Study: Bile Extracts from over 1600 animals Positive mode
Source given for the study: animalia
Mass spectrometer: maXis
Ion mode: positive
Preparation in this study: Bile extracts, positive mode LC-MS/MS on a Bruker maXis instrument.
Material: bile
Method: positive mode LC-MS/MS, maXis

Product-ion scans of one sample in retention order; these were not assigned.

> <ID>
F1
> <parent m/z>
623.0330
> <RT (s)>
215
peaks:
540.0055|999
623.0319|972
477.9886|487
558.0132|378
393.9717|329
475.9933|261
455.9852|246
415.9732|206
413.9746|166
541.0115|152
331.9528|136
351.9557|105
457.9791|84
478.9749|72
291.9373|69
353.9544|68
289.9381|62
287.9416|59
309.9535|51
373.9583|51
395.9697|48
290.9265|47
125.9881|45
333.9493|42
411.9830|40
391.9749|39
248.9802|38
274.9257|38
END

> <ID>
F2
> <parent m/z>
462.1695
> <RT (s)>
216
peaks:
105.0292|999
188.1073|576
174.0852|355
106.0316|215
201.1054|171
189.1143|161
219.1062|158
215.1154|121
98.0540|101
148.0013|92
221.1198|87
120.0699|83
175.0953|82
199.1521|78
289.1523|76
344.1225|76
276.9773|70
214.0860|69
167.0490|66
456.2479|66
173.1176|65
121.0700|63
285.0833|63
175.0699|62
342.1011|61
129.1008|60
152.0467|58
251.0881|58
END

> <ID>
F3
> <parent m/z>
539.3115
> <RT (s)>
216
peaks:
539.3110|999
414.2942|226
415.3062|64
396.2798|36
414.1989|36
521.2857|30
413.3168|28
157.1020|25
500.1165|25
495.2698|21
114.0578|21
320.1552|18
150.0571|18
496.2865|18
126.0170|18
167.1202|18
170.1700|17
522.3096|17
137.0547|17
129.0954|16
211.1047|16
397.1510|15
212.1547|14
229.1174|14
123.0809|14
331.2454|14
334.0810|14
200.1477|14
END

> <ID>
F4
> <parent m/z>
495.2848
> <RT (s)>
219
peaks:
495.2875|999
370.2734|294
352.2682|202
477.2699|128
352.2315|97
351.2216|86
126.0161|83
371.2763|77
369.2426|73
96.0762|66
174.1272|65
478.2782|57
369.2856|50
295.1691|50
208.0617|48
147.1164|47
349.1596|45
187.1115|45
124.1107|43
349.0919|43
96.0579|42
228.0927|42
227.1297|41
353.2817|41
133.0970|39
185.1280|39
291.1769|39
175.1074|36
END

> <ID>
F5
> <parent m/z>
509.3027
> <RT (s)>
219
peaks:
509.3019|999
384.2845|268
385.2955|168
351.2238|59
366.2817|54
173.0947|36
384.2364|32
383.3156|30
331.2180|30
110.0892|29
491.2733|25
212.1311|24
126.0154|24
337.1952|20
215.1409|20
173.1263|20
333.2224|20
183.1106|19
119.0813|19
383.2782|18
227.1770|18
269.1818|18
458.2381|18
209.1307|18
318.0128|17
369.2372|17
255.1695|16
355.1925|16
END

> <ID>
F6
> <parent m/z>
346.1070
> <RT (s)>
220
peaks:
230.0108|999
172.9527|718
232.0080|569
327.0724|386
174.9484|319
231.0157|187
173.9520|98
233.0379|87
229.9535|76
328.0848|67
154.0688|66
199.1384|64
175.0794|62
153.0640|59
152.0545|57
165.0926|57
173.0911|52
149.1364|52
193.0859|49
157.0907|47
229.9327|47
229.0242|46
178.0840|45
257.0721|45
183.1026|45
329.0793|45
164.0493|44
198.0510|42
END

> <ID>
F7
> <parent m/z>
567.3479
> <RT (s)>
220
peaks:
567.3448|999
565.2971|291
440.2756|141
549.3239|119
442.3005|111
565.1915|95
424.3175|84
314.1329|83
103.0522|74
455.1053|69
123.1032|69
124.9927|66
156.1483|65
183.0843|64
229.0403|64
400.1227|64
190.0306|63
441.2802|60
548.1788|59
238.1188|58
319.1102|58
550.2365|57
112.0930|56
165.1023|56
313.1651|56
484.3355|56
159.1167|55
281.1664|55
END

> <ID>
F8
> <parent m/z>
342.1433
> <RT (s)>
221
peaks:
175.0836|999
105.0277|355
327.0754|220
124.0332|169
106.0272|82
176.0846|76
230.0112|57
233.0350|44
172.9582|42
239.1332|42
323.1255|41
152.0354|40
183.1432|39
340.0818|39
174.0887|35
220.0952|33
153.0224|32
167.0942|32
324.1785|32
125.0362|31
199.9741|31
175.0078|30
231.1007|30
184.1057|30
120.0665|29
194.1021|29
137.0848|29
126.0153|28
END

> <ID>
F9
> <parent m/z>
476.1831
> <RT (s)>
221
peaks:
188.1037|999
105.0290|518
126.0155|204
202.1191|180
233.1302|174
183.1096|143
189.1049|141
157.0956|131
390.0767|122
225.1698|99
335.2341|98
460.2317|96
185.0923|92
145.0934|91
115.0788|88
188.0676|88
157.0631|87
235.1371|85
197.1256|84
151.0819|82
209.1180|81
199.1143|79
223.0761|78
199.1392|77
121.0859|75
293.2319|75
175.0869|70
375.0756|69
END

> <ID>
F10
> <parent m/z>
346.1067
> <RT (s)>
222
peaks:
230.0105|999
172.9530|877
232.0075|591
174.9480|335
327.0771|145
231.0078|111
233.0198|77
251.0419|49
328.0827|44
201.9787|44
173.9471|42
303.0647|41
329.0726|40
197.1261|39
111.0685|38
301.0852|38
203.9758|36
136.0833|34
173.9652|30
327.0110|28
175.9456|27
174.8981|27
269.1084|26
129.1024|25
211.0555|25
116.0663|24
269.1449|23
344.2115|23
END

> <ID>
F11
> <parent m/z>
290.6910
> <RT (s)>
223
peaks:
126.0175|999
127.0189|133
232.0063|88
174.9491|82
107.0771|71
172.9520|60
171.0786|56
110.0683|54
207.1268|51
261.0545|49
230.0175|48
176.1415|47
111.0472|44
134.0915|43
219.0494|43
228.0669|43
190.0550|41
108.0027|41
280.0922|41
99.0426|40
188.0626|39
192.1648|39
236.1791|39
245.1389|38
145.1033|36
164.1454|36
169.1270|36
207.1070|36
END

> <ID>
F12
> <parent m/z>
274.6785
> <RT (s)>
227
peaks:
172.9527|999
174.9489|661
126.0168|364
258.0434|141
173.9581|100
201.9788|90
189.9835|85
260.0347|77
259.0395|62
133.0968|48
172.9085|46
189.1392|45
127.0206|36
108.0081|33
136.1077|30
199.1445|30
195.1188|29
254.1168|29
160.0952|28
255.1008|27
98.0903|26
99.9562|25
195.0748|25
150.1254|24
210.1959|24
268.2068|24
128.0136|24
206.9651|23
END

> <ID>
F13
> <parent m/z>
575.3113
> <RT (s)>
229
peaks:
575.3086|999
450.2916|229
451.3077|119
253.1904|109
157.0980|71
236.0661|71
452.3028|67
143.0782|64
271.2079|57
254.1932|54
572.2503|53
160.1135|52
271.1790|47
201.1341|46
269.1852|45
267.1746|44
158.0844|42
168.1341|42
516.1938|41
208.0661|41
498.3567|41
149.1281|40
209.1155|40
183.0688|38
233.1197|38
234.0242|38
389.2162|38
514.3217|38
END

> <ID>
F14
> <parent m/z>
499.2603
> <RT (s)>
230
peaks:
499.2586|999
147.9997|735
352.2617|256
126.0163|224
208.0623|135
353.2501|114
335.2361|101
450.2537|93
147.1101|89
107.0831|83
307.2402|83
325.2524|80
199.1401|69
374.2349|69
169.0995|64
227.1134|56
211.1486|54
197.1064|53
203.1332|52
175.1081|51
336.2374|50
209.1332|50
197.1383|48
225.1577|48
133.0995|48
136.1110|48
185.1264|48
189.1661|48
END

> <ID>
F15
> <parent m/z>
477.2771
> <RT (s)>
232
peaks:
477.2784|999
352.2624|322
217.1581|154
208.0625|139
199.1443|133
126.0169|126
353.2644|90
157.0956|73
253.1922|65
175.1460|64
185.1268|61
211.1490|60
159.1141|57
121.0975|51
197.1297|51
173.1279|47
235.1472|46
462.2723|45
161.1244|45
145.1003|44
136.1082|43
227.1420|43
342.1790|41
218.1605|41
335.2344|38
252.1847|35
171.1164|35
213.1596|34
END

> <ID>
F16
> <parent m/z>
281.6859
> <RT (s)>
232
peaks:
126.0160|999
114.0518|98
161.1284|87
188.0672|85
222.1299|81
190.0938|76
223.0919|72
221.1954|69
171.1115|66
171.0954|64
238.1359|60
159.0896|59
214.1891|59
238.1904|56
248.1421|56
136.0730|54
205.1628|54
169.0793|52
110.0961|51
212.0622|51
168.0390|50
174.1243|50
210.0763|49
134.0591|48
280.0743|48
126.1322|47
109.0200|46
221.1651|46
END

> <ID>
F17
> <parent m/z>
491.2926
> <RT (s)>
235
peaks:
491.2920|999
366.2779|465
367.2800|103
150.1232|59
208.0634|40
217.1536|37
175.1454|35
199.1443|31
365.2974|29
349.2199|23
126.0151|21
183.1136|20
474.2294|20
225.1253|17
333.2168|16
173.0910|15
149.1204|14
171.1192|14
173.1329|12
199.1189|11
147.9980|11
368.2822|10
109.0795|10
145.0997|10
END

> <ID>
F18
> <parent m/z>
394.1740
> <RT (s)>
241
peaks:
144.0403|999
251.1390|209
188.1024|149
145.0429|139
130.0637|135
116.0649|131
133.0887|89
173.1295|82
251.0974|82
320.2334|82
129.0978|79
179.0944|78
194.1277|68
115.0850|68
205.1176|68
147.1165|67
234.0826|67
215.1432|66
223.1448|65
213.0434|62
184.0715|60
227.1071|60
284.1296|60
97.9996|59
171.1154|57
242.0985|57
325.1662|57
248.0995|56
END

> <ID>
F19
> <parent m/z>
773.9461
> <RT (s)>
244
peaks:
462.2660|999
480.2765|721
463.2689|301
498.2867|299
481.2804|221
337.2502|203
516.2968|112
499.2906|92
464.2675|87
482.2771|70
338.2542|52
517.3018|37
319.2385|36
500.2881|27
538.2795|23
126.0179|22
END

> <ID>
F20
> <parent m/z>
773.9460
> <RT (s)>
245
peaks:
462.2650|999
516.2983|322
480.2769|299
463.2685|299
498.2872|240
337.2505|230
208.0607|157
517.3007|107
481.2806|88
464.2677|86
499.2893|75
338.2549|58
538.2814|46
518.2993|35
482.2781|27
500.2902|26
END

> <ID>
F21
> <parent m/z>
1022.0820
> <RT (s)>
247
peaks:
516.2980|999
462.2655|526
480.2778|334
498.2857|316
517.3008|289
463.2686|164
499.2919|110
518.2990|98
481.2784|86
337.2500|56
464.2640|56
496.2721|43
500.2919|39
538.2823|32
519.3000|31
482.2780|30
478.2653|30
208.0629|28
1013.5744|26
END

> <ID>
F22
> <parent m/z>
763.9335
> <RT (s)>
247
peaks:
462.2652|999
480.2761|317
463.2671|309
516.2976|282
337.2498|260
208.0618|195
498.2863|190
481.2806|104
464.2675|99
517.3009|89
478.2599|65
338.2539|64
499.2913|63
482.2762|36
520.2686|29
126.0154|27
518.2938|22
496.2713|21
209.0654|21
END

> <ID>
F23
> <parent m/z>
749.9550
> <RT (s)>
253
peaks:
464.2812|999
465.2849|302
482.2909|128
466.2826|92
483.2958|44
339.2661|35
500.3045|24
END

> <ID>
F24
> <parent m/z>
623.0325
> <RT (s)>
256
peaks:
540.0068|999
623.0306|889
477.9888|381
558.0151|317
475.9942|213
455.9876|197
393.9670|175
415.9723|129
413.9778|108
331.9524|108
541.0096|95
351.9606|81
289.9443|60
457.9745|50
478.9884|49
353.9533|44
269.9391|44
333.9489|42
125.9867|42
373.9635|41
274.9316|40
290.9240|40
395.9666|39
287.9434|36
329.9570|32
391.9781|32
END

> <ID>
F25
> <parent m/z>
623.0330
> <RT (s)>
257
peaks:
623.0316|999
540.0043|978
477.9886|422
558.0150|347
393.9694|238
475.9947|232
455.9853|188
413.9765|170
415.9725|158
541.0084|141
331.9500|136
351.9577|83
289.9439|66
457.9866|64
291.9381|62
287.9460|57
373.9630|56
559.0191|55
478.9889|54
269.9373|53
353.9502|46
333.9483|45
395.9671|45
290.9205|44
292.9204|43
245.9356|41
204.9715|40
311.9524|39
END

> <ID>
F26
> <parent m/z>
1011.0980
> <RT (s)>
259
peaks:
464.2812|999
522.2854|753
482.2935|401
465.2855|270
523.2900|261
500.3006|130
516.2979|117
483.2900|114
462.2654|112
466.2782|108
999.6068|88
504.2730|87
480.2796|74
524.2857|73
498.2782|70
484.2924|46
501.3044|46
1000.6006|46
505.2801|35
486.2693|33
465.2120|33
1001.5912|28
517.3038|28
467.2880|27
982.5986|21
END

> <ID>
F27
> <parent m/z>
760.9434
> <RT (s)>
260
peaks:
464.2827|999
522.2837|554
465.2850|349
486.2634|270
504.2750|261
523.2873|177
482.2905|134
466.2823|126
505.2714|86
483.2998|72
487.2690|72
462.2693|49
524.2862|47
504.2159|39
147.9972|36
500.3099|34
201.1605|30
208.0493|25
339.2592|24
488.2715|23
337.2487|22
467.2815|22
506.2699|22
480.2793|21
504.1621|20
END

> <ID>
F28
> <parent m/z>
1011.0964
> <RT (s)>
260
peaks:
464.2811|999
522.2858|811
482.2910|387
465.2849|264
523.2894|252
500.3065|157
483.2985|106
516.3028|102
462.2670|92
999.6130|91
466.2879|78
504.2767|75
524.2898|62
498.2855|58
484.2946|56
480.2776|47
1000.6196|40
501.3074|35
517.3002|28
486.2623|27
1001.5844|25
465.2018|23
505.2690|23
END

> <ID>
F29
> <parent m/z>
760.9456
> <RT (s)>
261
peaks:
464.2815|999
522.2847|541
465.2847|320
504.2769|275
486.2629|186
523.2822|150
482.2907|102
466.2790|88
487.2629|80
505.2788|75
524.2725|47
462.2648|39
506.2761|32
339.2563|31
483.2945|30
500.3020|26
208.0627|25
147.9976|25
201.1559|23
467.2825|21
488.2705|20
END

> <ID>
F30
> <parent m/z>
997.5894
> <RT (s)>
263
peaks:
464.2814|999
482.2921|408
465.2846|260
500.3026|145
483.2954|99
466.2836|53
501.3062|36
484.2935|23
981.5928|23
END

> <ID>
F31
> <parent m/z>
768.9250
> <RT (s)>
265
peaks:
464.2798|999
465.2867|322
522.2867|109
466.2791|79
502.2164|78
339.2697|73
482.2903|60
486.2596|55
504.2647|54
208.0604|37
464.1809|34
465.2172|33
201.1595|32
126.0153|30
215.1702|29
354.1758|28
483.3060|28
417.3311|27
467.2802|26
321.2630|25
340.2703|25
266.1015|23
399.3191|22
250.1018|21
163.1436|20
END

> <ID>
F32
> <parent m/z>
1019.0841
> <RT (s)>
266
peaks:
464.2822|999
522.2842|402
482.2892|326
465.2829|266
483.2965|129
466.2848|128
500.2966|111
523.2844|103
517.3022|57
484.2899|52
462.2665|52
999.5777|47
516.3055|42
522.2081|41
504.2723|38
463.2772|36
1000.5794|35
501.3015|35
1000.6227|34
480.2740|33
1001.5230|29
467.2867|28
966.4993|27
965.5003|26
1002.5135|25
524.2948|25
538.2487|23
544.2655|22
END

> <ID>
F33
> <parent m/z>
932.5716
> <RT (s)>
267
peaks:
464.2817|999
482.2928|340
465.2853|282
500.3057|100
483.2956|96
466.2824|92
501.3093|43
484.2947|32
END

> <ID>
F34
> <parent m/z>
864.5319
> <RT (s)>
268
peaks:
464.2807|999
465.2800|375
466.2798|112
482.2934|100
175.1458|76
201.1663|67
339.2623|67
208.0685|51
316.1542|43
215.1714|42
358.1994|39
347.2254|33
482.2541|31
302.1391|29
483.2934|28
126.0316|28
216.1853|26
269.1395|26
163.1488|25
149.1219|24
243.2191|24
464.1440|24
465.1487|24
302.1044|23
629.3359|23
340.2566|23
262.1086|22
END

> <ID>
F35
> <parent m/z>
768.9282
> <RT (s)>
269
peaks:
464.2832|999
465.2821|325
482.2929|108
466.2796|86
522.2827|80
464.1942|68
502.2262|65
208.0603|44
483.2885|40
486.2589|36
504.2726|34
523.2874|30
339.2654|29
467.2733|23
417.3360|22
487.2725|22
END

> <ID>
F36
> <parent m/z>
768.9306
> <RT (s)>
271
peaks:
464.2816|999
465.2859|309
482.2963|150
522.2855|135
466.2868|79
339.2685|72
483.2921|47
201.1632|41
467.2899|39
486.2607|36
502.2297|36
464.1306|35
523.2948|35
126.0209|28
340.2705|27
504.2807|25
288.1261|24
175.1474|24
321.2557|23
215.1754|22
505.2891|22
417.3287|22
END

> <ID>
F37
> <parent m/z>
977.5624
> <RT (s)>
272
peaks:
478.2614|999
464.2811|833
479.2661|309
465.2854|251
353.2459|110
480.2617|98
482.2892|93
466.2828|56
460.2505|53
335.2352|44
354.2520|24
339.2627|23
126.0175|23
END

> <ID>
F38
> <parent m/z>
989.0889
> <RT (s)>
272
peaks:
464.2819|999
478.2614|525
482.2922|383
465.2838|284
500.3036|167
479.2642|165
483.2959|126
466.2835|77
480.2634|62
501.3104|50
484.2886|41
END

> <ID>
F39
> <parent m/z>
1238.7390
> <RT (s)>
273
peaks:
464.2815|999
482.2939|787
500.3021|499
999.6008|472
478.2604|323
465.2856|321
1000.6108|299
483.2964|264
1001.6100|143
501.3061|124
479.2686|86
484.2943|82
466.2816|79
1002.6126|49
977.5703|47
502.3097|47
981.5776|43
978.5699|31
522.2896|30
982.5740|27
467.2843|26
480.2556|25
999.3921|23
485.2971|20
END

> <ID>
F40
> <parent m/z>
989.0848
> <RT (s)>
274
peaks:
464.2816|999
478.2599|643
482.2921|393
465.2857|290
479.2659|187
500.3027|162
483.2950|119
466.2829|93
480.2612|66
501.3082|54
484.2953|32
522.2861|27
END

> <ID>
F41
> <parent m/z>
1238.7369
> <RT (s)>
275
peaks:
464.2819|999
482.2917|807
500.3032|449
999.6063|406
478.2621|373
465.2840|296
1000.6033|221
483.2978|189
501.3076|129
1001.6083|125
479.2627|112
466.2868|83
522.2836|72
484.2954|63
502.3027|55
981.5989|46
482.2084|43
1002.5996|32
480.2649|32
977.5750|30
982.5944|30
978.5630|26
523.2876|22
500.1841|21
467.2887|21
END

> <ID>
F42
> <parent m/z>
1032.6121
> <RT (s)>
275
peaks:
464.2809|999
465.2831|289
482.2917|202
417.3332|118
466.2821|96
500.3026|70
483.2968|62
418.3375|35
399.3252|27
415.3191|22
END

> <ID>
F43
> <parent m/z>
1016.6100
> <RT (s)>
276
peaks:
464.2808|999
482.2918|497
478.2618|346
465.2829|269
500.3021|269
479.2628|162
483.2962|150
480.2623|119
466.2812|83
501.3066|70
417.3347|58
522.2878|56
999.6010|50
481.2642|48
484.2912|46
1000.6072|33
502.3009|31
497.2946|30
952.6596|26
418.3396|21
934.6562|20
END

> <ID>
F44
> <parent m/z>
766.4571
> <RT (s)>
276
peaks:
464.2807|999
465.2837|329
482.2924|140
466.2814|93
417.3351|75
483.3004|40
339.2649|37
500.2982|35
418.3360|24
478.2626|23
201.1613|21
467.2860|20
END

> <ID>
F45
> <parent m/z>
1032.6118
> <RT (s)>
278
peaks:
464.2813|999
482.2917|497
465.2859|298
500.3033|236
483.2947|150
417.3331|149
478.2610|103
466.2822|92
497.2920|61
952.6584|56
501.3024|55
418.3372|46
934.6454|40
475.3358|39
484.2922|36
953.6575|34
479.2687|34
1032.6138|29
935.6472|26
985.6684|24
502.3039|24
END

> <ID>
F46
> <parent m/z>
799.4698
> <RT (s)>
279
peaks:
417.3344|999
418.3374|284
497.2911|157
399.3243|124
498.2966|50
400.3273|50
419.3425|44
435.3448|38
END

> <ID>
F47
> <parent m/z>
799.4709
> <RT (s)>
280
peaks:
417.3336|999
418.3388|307
497.2915|174
399.3240|151
498.2924|51
419.3411|45
400.3291|43
435.3461|37
END

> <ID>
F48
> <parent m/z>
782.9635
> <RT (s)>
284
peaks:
417.3330|999
464.2805|981
465.2865|363
418.3345|280
497.2904|174
478.2577|149
399.3252|130
482.2947|120
466.2820|111
435.3411|83
475.3386|67
498.2891|55
479.2633|49
339.2645|41
500.3027|41
400.3267|38
419.3381|38
353.2474|36
483.2951|36
476.3424|36
480.2638|22
208.0600|21
453.3537|21
END

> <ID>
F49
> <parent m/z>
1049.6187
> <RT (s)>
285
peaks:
417.3336|999
464.2813|925
478.2621|762
482.2929|507
497.2935|465
465.2827|282
418.3393|270
500.3026|265
479.2574|236
498.2950|213
985.6682|190
435.3457|136
480.2682|128
483.2934|122
475.3395|121
466.2849|111
399.3214|111
516.2915|99
986.6768|88
501.3122|80
502.3013|79
952.6560|78
555.3035|72
934.6412|71
476.3389|70
462.2694|68
1032.6222|66
967.6633|66
END

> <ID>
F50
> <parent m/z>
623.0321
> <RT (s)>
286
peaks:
540.0059|999
623.0322|989
477.9896|404
558.0186|354
393.9696|261
475.9941|231
455.9877|218
413.9779|149
415.9712|138
331.9523|135
541.0110|128
351.9569|105
353.9540|65
457.9866|62
289.9399|61
478.9836|58
395.9672|55
269.9360|48
373.9603|48
329.9564|48
287.9481|47
291.9342|42
290.9277|42
333.9477|40
245.9351|40
247.9317|38
559.0157|38
292.9220|37
END

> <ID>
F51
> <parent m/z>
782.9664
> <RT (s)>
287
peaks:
464.2824|999
417.3340|826
418.3366|301
465.2868|293
478.2611|241
482.2859|148
497.2820|140
475.3399|110
479.2605|102
399.3188|99
466.2837|95
498.3035|60
252.2067|59
435.3479|58
499.3010|53
419.3393|47
335.2339|45
435.3151|43
476.3474|43
339.2689|42
483.2939|40
353.2379|39
419.3143|38
184.0741|38
460.2503|35
400.3130|33
555.2831|29
126.0189|29
END
